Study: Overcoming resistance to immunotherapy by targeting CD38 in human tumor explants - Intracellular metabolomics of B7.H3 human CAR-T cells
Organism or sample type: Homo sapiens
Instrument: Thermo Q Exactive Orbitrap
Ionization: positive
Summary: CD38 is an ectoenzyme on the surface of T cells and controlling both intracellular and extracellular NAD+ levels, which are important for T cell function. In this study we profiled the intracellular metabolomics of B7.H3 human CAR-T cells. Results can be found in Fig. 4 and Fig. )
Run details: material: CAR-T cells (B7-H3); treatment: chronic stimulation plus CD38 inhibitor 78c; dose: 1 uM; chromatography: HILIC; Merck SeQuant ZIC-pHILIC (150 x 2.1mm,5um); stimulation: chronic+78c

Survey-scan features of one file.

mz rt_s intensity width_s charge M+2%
381.080 567 1.7e6 12 1 -
155.043 567 1.3e6 10 - -
87.055 567 9.4e5 9 - -
268.103 567 9.0e5 12 - -
116.034 567 7.6e5 10 - -
127.039 567 5.1e5 13 - -
168.069 567 3.5e5 75 - -
156.113 567 2.8e5 27 - -
549.126 567 2.7e5 8 - -
250.093 568 8.5e5 32 - -
298.040 568 7.1e5 12 - -
202.083 568 6.7e5 12 - -
457.159 568 4.3e5 15 - -
263.003 568 3.9e5 10 - -
442.090 568 3.6e5 13 - -
177.040 568 2.9e5 9 - -
473.121 568 2.5e5 9 - -
383.040 568 2.4e5 6 - -
445.094 569 1.7e6 12 1 -
346.125 569 6.6e5 14 - -
112.087 570 1.4e6 28 - -
136.087 570 5.1e5 25 - -
158.093 570 3.0e5 12 - -
461.068 570 2.4e5 10 - -
221.004 571 6.2e5 15 - -
254.114 571 5.6e5 23 - -
115.076 571 5.3e5 65 - -
219.996 571 4.2e5 13 - -
199.072 571 3.6e5 14 - -
342.104 571 3.4e5 21 - -
332.146 571 2.6e5 27 - -
190.071 571 2.5e5 19 - -
142.050 571 2.4e5 25 - -
100.087 573 1.9e6 20 1 -
245.077 573 1.8e6 13 1 -
285.070 573 1.3e6 10 1 -
342.140 573 2.7e5 31 - -
86.060 574 1.9e6 12 1 -
87.044 574 1.8e6 10 - -
227.067 574 3.9e5 12 - -
213.088 575 6.6e5 42 - -
254.125 575 2.5e5 15 - -
246.109 576 1.4e6 15 1 -
227.114 576 7.1e5 13 - -
203.114 576 5.5e5 12 - -
293.098 576 4.9e5 22 - -
237.108 576 3.6e5 16 - -
155.046 576 2.4e5 16 - -
303.083 577 1.0e6 12 1 -
128.954 577 4.9e5 20 - -
139.018 577 3.8e5 501 - -
305.098 577 3.0e5 36 - -
267.098 577 2.9e5 12 - -
144.066 577 2.9e5 20 - -
213.049 578 1.2e6 13 - -
188.056 578 8.9e5 14 - -
325.065 578 3.0e5 12 - -
162.076 580 1.2e6 15 1 -
339.104 580 7.5e5 16 - -
291.083 580 4.3e5 14 - -
131.118 580 2.8e5 31 - -
404.131 580 2.5e5 23 - -
238.092 580 2.4e5 26 - -
139.051 581 6.3e5 13 - -
199.145 581 6.0e5 13 - -
465.170 581 5.4e5 10 - -
200.056 581 5.3e5 14 - -
179.049 581 2.7e5 10 - -
236.124 581 2.4e5 22 - -
333.077 582 9.7e5 14 1 -
150.076 583 4.9e5 12 - -
346.047 583 2.6e5 15 - -
204.098 583 2.4e5 17 - -
76.039 584 1.3e6 12 - -
88.040 584 6.9e5 9 - -
384.116 584 5.6e5 9 - -
217.082 584 5.4e5 46 - -
298.097 584 2.9e5 13 - -
92.047 584 2.4e5 9 - -
330.073 585 1.7e6 14 1 -
315.154 585 1.3e6 12 - -
248.113 585 8.4e5 14 - -
79.043 585 6.9e5 10 - -
252.108 585 3.3e5 10 - -
118.061 585 3.2e5 10 - -
150.014 585 3.2e5 10 - -
244.129 585 2.8e5 26 - -
260.027 585 2.6e5 9 - -
238.045 586 1.2e6 10 - -
198.053 586 4.4e5 9 - -
364.124 586 2.7e5 36 - -
183.125 588 3.0e5 53 - -
212.085 588 2.6e5 64 - -
242.077 589 4.4e5 9 - -
291.119 589 2.7e5 17 - -
148.014 589 2.6e5 6 - -
257.077 590 9.3e5 29 1 -
149.058 590 8.3e5 10 - -
227.103 590 6.7e5 27 - -
343.190 590 3.5e5 29 - -
